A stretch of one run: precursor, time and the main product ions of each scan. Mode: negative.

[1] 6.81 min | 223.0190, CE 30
productMz: [106.9274, 141.0154, 152.1378, 167.2134, 197.0645, 216.9160]
intensity: [4, 100, 4, 4, 27, 4]

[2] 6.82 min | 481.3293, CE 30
productMz: [77.1635, 120.9667, 151.9332, 323.4241, 391.2330]
intensity: [63, 58, 60, 60, 100]

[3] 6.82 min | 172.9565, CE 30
productMz: [76.9684, 154.9458, 172.9564]
intensity: [2, 100, 19]

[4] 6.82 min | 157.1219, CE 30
productMz: [75.0072, 78.0278, 93.0522, 96.9749, 98.9380, 113.0955, 113.9246, 146.0713, 157.1218]
intensity: [12, 2, 10, 3, 21, 4, 84, 2, 100]

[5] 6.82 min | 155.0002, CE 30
productMz: [72.9914, 99.0181, 148.1868]
intensity: [100, 21, 17]

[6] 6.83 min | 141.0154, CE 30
productMz: [84.7597]
intensity: [100]

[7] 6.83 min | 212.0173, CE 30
productMz: [92.0490, 134.0267, 136.0421, 140.9999, 146.0960, 148.1116, 156.0110]
intensity: [34, 7, 21, 32, 48, 100, 20]

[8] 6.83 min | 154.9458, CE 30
productMz: [72.9913, 119.7417, 130.6389, 154.9457]
intensity: [7, 1, 1, 100]

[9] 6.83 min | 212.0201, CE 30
productMz: [92.0490, 134.0266, 136.0423, 140.9998, 146.0959, 148.1116, 156.0108]
intensity: [30, 7, 25, 30, 46, 100, 22]

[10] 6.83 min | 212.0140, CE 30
productMz: [92.0490, 134.0267, 136.0422, 140.9999, 146.0959, 148.1117, 156.0110]
intensity: [34, 6, 24, 37, 49, 100, 23]

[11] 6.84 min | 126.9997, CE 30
productMz: [122.0785]
intensity: [100]

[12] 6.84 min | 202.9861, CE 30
productMz: [130.8732, 160.9758, 174.9912, 202.9865]
intensity: [5, 41, 100, 37]

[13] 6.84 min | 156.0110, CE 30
productMz: [78.9715, 79.9793, 92.0490, 156.0110]
intensity: [2, 1, 45, 100]

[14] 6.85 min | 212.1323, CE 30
productMz: [92.0489, 134.0266, 136.0421, 141.0001, 146.0958, 148.1116, 156.0108]
intensity: [35, 5, 27, 34, 48, 100, 23]

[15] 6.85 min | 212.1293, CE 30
productMz: [92.0490, 93.0329, 134.0268, 136.0420, 140.9999, 146.0959, 148.1116, 156.0111]
intensity: [29, 5, 5, 26, 33, 51, 100, 22]

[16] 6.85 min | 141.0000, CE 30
productMz: [75.9736, 87.5201, 94.1871]
intensity: [91, 95, 100]

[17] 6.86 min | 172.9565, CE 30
productMz: [76.9685, 154.9458, 154.9767, 172.9565]
intensity: [1, 100, 1, 19]

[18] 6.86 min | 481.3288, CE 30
productMz: [194.0144, 245.0954, 391.2286, 470.4114]
intensity: [77, 79, 100, 89]

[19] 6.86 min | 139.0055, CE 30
productMz: [96.9585, 100.9005, 116.6411, 120.6637, 139.0054]
intensity: [100, 3, 3, 3, 25]

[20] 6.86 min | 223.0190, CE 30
productMz: [78.9955, 141.0153, 176.0607, 203.0323]
intensity: [4, 100, 3, 5]

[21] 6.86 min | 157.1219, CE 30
productMz: [75.0072, 89.0226, 93.0522, 98.9375, 113.0957, 113.9246, 157.1219]
intensity: [10, 4, 4, 16, 3, 81, 100]

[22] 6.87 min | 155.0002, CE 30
productMz: [72.9914, 149.4810]
intensity: [100, 41]

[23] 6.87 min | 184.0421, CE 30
productMz: [76.9684, 94.9787, 106.0745, 115.8951, 123.0397, 166.0308, 184.0422]
intensity: [6, 2, 1, 1, 1, 10, 100]

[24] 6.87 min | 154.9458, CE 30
productMz: [72.9915, 74.6890, 75.1468, 79.1368, 111.7086, 154.9458]
intensity: [3, 1, 1, 1, 1, 100]

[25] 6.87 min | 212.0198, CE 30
productMz: [92.0490, 134.0266, 136.0421, 140.9998, 146.0959, 148.1116, 156.0109]
intensity: [29, 6, 24, 31, 49, 100, 25]

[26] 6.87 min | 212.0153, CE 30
productMz: [92.0490, 134.0266, 136.0423, 140.9998, 146.0959, 148.1116, 156.0108]
intensity: [33, 6, 22, 34, 47, 100, 24]

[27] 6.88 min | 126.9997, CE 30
productMz: [94.6569, 119.8344]
intensity: [81, 100]

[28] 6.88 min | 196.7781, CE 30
productMz: [95.5151, 175.5925, 176.9285]
intensity: [75, 80, 100]

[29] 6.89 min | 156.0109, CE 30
productMz: [78.9720, 79.9796, 85.0260, 92.0490, 156.0109]
intensity: [1, 2, 1, 50, 100]

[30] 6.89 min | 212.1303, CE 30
productMz: [92.0490, 134.0266, 136.0420, 140.9999, 146.0960, 148.1116, 156.0110]
intensity: [32, 5, 23, 33, 44, 100, 21]

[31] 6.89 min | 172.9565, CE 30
productMz: [76.9684, 154.9157, 154.9458, 154.9838, 172.9564]
intensity: [2, 1, 100, 1, 20]

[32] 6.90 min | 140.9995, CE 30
productMz: [74.9765, 105.1931, 111.4947]
intensity: [94, 85, 100]

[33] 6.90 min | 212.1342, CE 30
productMz: [92.0490, 134.0265, 136.0421, 140.9998, 146.0959, 148.1116, 156.0109, 212.1348]
intensity: [32, 5, 23, 32, 48, 100, 20, 8]

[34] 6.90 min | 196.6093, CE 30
productMz: [85.2134, 109.7939, 154.9464, 176.9278]
intensity: [87, 89, 100, 99]

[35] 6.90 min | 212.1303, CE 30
productMz: [92.0490, 134.0265, 136.0422, 140.9999, 146.0959, 148.1116, 156.0109]
intensity: [33, 5, 24, 35, 53, 100, 21]

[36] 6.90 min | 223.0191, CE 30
productMz: [71.8911, 99.0050, 126.0541, 136.1725, 140.9680, 141.0154, 165.1205, 184.0535]
intensity: [3, 4, 3, 3, 3, 100, 3, 3]

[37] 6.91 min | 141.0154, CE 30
productMz: [94.8419, 139.3027]
intensity: [84, 100]

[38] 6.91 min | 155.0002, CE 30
productMz: [72.9915, 87.0529]
intensity: [100, 24]

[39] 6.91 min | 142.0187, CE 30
productMz: [114.2085, 135.4462]
intensity: [100, 82]

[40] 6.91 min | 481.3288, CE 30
productMz: [79.9315, 203.0302, 205.1657, 262.8201, 381.1820, 391.2376]
intensity: [55, 89, 77, 71, 78, 100]

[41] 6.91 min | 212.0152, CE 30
productMz: [92.0490, 134.0266, 136.0421, 140.9999, 146.0959, 148.1116, 156.0110]
intensity: [31, 6, 22, 32, 49, 100, 21]

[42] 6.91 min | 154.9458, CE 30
productMz: [72.9913, 74.0387, 78.0684, 79.0496, 154.9458]
intensity: [6, 1, 1, 1, 100]

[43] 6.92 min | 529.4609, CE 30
productMz: [486.9633, 529.4608]
intensity: [1, 100]

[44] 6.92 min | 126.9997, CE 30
productMz: [83.5243, 102.6099]
intensity: [100, 90]

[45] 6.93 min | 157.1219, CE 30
productMz: [75.0070, 93.0522, 96.9752, 98.9379, 113.0957, 113.9247, 114.9320, 157.1219]
intensity: [5, 3, 2, 10, 2, 70, 3, 100]

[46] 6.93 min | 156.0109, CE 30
productMz: [78.9716, 79.9794, 92.0490, 156.0109]
intensity: [4, 3, 48, 100]

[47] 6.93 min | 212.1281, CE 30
productMz: [92.0491, 134.0265, 136.0422, 140.9999, 146.0959, 148.1116, 156.0110]
intensity: [33, 5, 23, 33, 45, 100, 24]

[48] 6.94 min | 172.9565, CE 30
productMz: [76.9684, 154.9458, 154.9766, 172.9565]
intensity: [2, 100, 1, 20]

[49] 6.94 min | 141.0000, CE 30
productMz: [70.6089, 73.4603, 78.9478]
intensity: [97, 87, 100]

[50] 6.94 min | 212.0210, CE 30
productMz: [92.0490, 134.0263, 136.0423, 141.0000, 146.0959, 148.1116, 156.0110]
intensity: [33, 5, 24, 33, 51, 100, 22]

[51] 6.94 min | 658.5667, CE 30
productMz: [253.9380, 264.1142, 532.8877]
intensity: [93, 100, 91]

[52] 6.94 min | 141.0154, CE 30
productMz: [78.9710, 79.2515, 88.2069, 88.9472, 126.0603]
intensity: [81, 83, 85, 90, 100]

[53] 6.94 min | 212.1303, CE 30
productMz: [92.0490, 134.0268, 136.0421, 141.0000, 146.0959, 148.1116, 156.0111]
intensity: [32, 6, 26, 37, 51, 100, 24]

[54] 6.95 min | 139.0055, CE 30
productMz: [76.9147, 96.9586, 114.1036, 139.0061]
intensity: [4, 100, 4, 32]

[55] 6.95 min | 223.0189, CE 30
productMz: [141.0154, 141.0505, 203.0274]
intensity: [100, 4, 4]

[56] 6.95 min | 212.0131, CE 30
productMz: [92.0490, 134.0267, 136.0423, 141.0000, 146.0959, 148.1116, 156.0110, 212.0145]
intensity: [30, 6, 23, 35, 48, 100, 24, 7]

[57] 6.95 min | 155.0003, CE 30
productMz: [72.9915, 78.2019]
intensity: [100, 23]

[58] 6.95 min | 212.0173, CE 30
productMz: [92.0490, 134.0261, 136.0422, 140.9999, 146.0960, 148.1116, 156.0110]
intensity: [32, 5, 25, 34, 47, 100, 22]

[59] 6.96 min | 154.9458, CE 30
productMz: [72.9914, 80.1067, 154.9458]
intensity: [7, 1, 100]

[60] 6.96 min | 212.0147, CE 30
productMz: [92.0490, 134.0267, 136.0422, 141.0000, 146.0959, 148.1116, 156.0109]
intensity: [32, 6, 22, 31, 47, 100, 20]

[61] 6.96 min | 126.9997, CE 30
productMz: [122.2917, 123.8747]
intensity: [80, 100]

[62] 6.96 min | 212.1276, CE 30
productMz: [92.0490, 134.0267, 136.0421, 140.9999, 146.0960, 148.1116, 156.0108]
intensity: [33, 8, 21, 32, 46, 100, 22]

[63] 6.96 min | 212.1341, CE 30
productMz: [92.0490, 136.0421, 140.9999, 146.0959, 148.1116, 156.0109]
intensity: [34, 25, 33, 52, 100, 21]

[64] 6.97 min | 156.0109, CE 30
productMz: [79.9797, 92.0490, 147.9063, 156.0110]
intensity: [3, 50, 1, 100]

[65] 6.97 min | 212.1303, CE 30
productMz: [92.0490, 136.0419, 140.9999, 146.0959, 148.1117, 156.0110]
intensity: [32, 25, 35, 43, 100, 22]

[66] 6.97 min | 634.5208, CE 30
productMz: [92.8009, 114.6674, 153.9018, 167.2799, 188.7103, 241.4762, 458.8424]
intensity: [83, 93, 92, 84, 100, 80, 94]

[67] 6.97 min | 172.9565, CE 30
productMz: [76.9682, 154.9458, 154.9765, 172.9565]
intensity: [2, 100, 1, 21]

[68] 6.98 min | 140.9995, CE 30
productMz: [89.2662, 109.7867, 113.3779, 115.7585]
intensity: [98, 100, 95, 89]

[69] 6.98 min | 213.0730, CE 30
productMz: [92.0488, 93.0525, 136.0418, 137.0461, 140.9998, 142.0031, 147.0994, 148.1109, 149.1151, 156.0110, 157.0142, 213.0769]
intensity: [1, 2, 1, 1, 2, 2, 4, 1, 11, 1, 1, 100]

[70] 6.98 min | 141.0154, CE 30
productMz: [86.1045, 99.0048, 108.9869, 137.0643, 141.0166]
intensity: [100, 75, 77, 85, 92]

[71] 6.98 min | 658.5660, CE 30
productMz: [144.1129, 167.0768, 174.0641, 201.1926, 276.9406]
intensity: [46, 52, 47, 100, 44]

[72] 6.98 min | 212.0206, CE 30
productMz: [92.0489, 134.0264, 136.0423, 140.9999, 146.0960, 148.1116, 156.0111, 212.0239]
intensity: [32, 5, 27, 30, 49, 100, 25, 5]

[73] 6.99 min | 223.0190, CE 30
productMz: [99.0045, 116.9710, 141.0153]
intensity: [4, 3, 100]

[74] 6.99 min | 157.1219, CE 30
productMz: [75.0072, 93.0523, 98.9374, 113.9247, 129.0773, 140.0439, 152.0661, 157.1218]
intensity: [10, 5, 14, 70, 2, 2, 3, 100]

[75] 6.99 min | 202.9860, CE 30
productMz: [70.3777, 98.3331, 160.9752, 174.9912, 192.3233, 202.9864]
intensity: [4, 5, 47, 100, 5, 25]

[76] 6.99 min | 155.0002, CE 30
productMz: [72.9914, 78.9835, 120.9496]
intensity: [100, 24, 22]

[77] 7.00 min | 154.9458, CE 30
productMz: [72.9914, 103.3156, 103.6750, 121.4537, 147.3117, 154.9458]
intensity: [6, 1, 1, 1, 1, 100]

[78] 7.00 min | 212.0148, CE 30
productMz: [92.0490, 134.0266, 136.0421, 140.9999, 146.0960, 148.1116, 156.0108]
intensity: [33, 5, 24, 35, 47, 100, 22]

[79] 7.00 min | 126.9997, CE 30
productMz: [78.0257]
intensity: [100]

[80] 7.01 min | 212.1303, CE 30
productMz: [92.0489, 134.0266, 136.0421, 140.9998, 146.0959, 148.1116, 156.0109]
intensity: [29, 6, 21, 35, 46, 100, 22]

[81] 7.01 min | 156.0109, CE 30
productMz: [78.9719, 79.9796, 92.0490, 97.1236, 156.0110]
intensity: [1, 3, 46, 1, 100]

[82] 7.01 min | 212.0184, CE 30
productMz: [92.0490, 134.0264, 136.0423, 140.9999, 146.0959, 148.1116, 156.0110]
intensity: [30, 5, 24, 35, 53, 100, 23]

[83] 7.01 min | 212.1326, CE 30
productMz: [92.0490, 134.0267, 136.0422, 140.9999, 146.0959, 148.1116, 156.0110, 212.1358]
intensity: [33, 6, 26, 34, 49, 100, 25, 8]

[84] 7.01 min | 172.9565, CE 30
productMz: [76.9684, 154.9148, 154.9458, 172.9564]
intensity: [2, 1, 100, 20]

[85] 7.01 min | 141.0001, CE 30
productMz: [78.3397, 79.6736, 82.4857, 100.9156, 103.6772, 103.9098, 106.9855, 137.6025]
intensity: [74, 87, 85, 78, 87, 79, 100, 91]

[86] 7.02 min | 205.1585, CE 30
productMz: [72.6494, 73.0674, 104.8482, 168.6288, 180.6073, 205.1584]
intensity: [2, 1, 2, 2, 2, 100]

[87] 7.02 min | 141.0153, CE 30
productMz: [71.0906, 90.8294, 112.3490, 124.4177]
intensity: [87, 76, 88, 100]

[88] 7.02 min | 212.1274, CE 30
productMz: [92.0489, 134.0267, 136.0421, 140.9999, 146.0959, 148.1116, 156.0109]
intensity: [35, 6, 23, 35, 56, 100, 25]

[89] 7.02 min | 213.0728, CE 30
productMz: [92.0491, 93.0523, 136.0425, 137.0458, 141.0000, 142.0035, 147.0995, 148.1117, 149.1151, 156.0104, 157.0144]
intensity: [16, 18, 14, 10, 15, 20, 49, 9, 100, 8, 13]

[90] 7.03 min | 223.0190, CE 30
productMz: [99.0045, 141.0152, 201.1772, 201.1956, 207.1652]
intensity: [5, 100, 4, 4, 3]

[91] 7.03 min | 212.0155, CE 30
productMz: [92.0489, 134.0268, 136.0423, 141.0001, 146.0959, 148.1116, 156.0110]
intensity: [30, 6, 18, 30, 45, 100, 19]

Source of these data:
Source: Homo sapiens
Acquired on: Thermo Q Exactive Plus Orbitrap
Time: time point 16
Method: CSH, negative mode
Material: jejunum lumen supernatant
Sample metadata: factor: Time point 16
Title: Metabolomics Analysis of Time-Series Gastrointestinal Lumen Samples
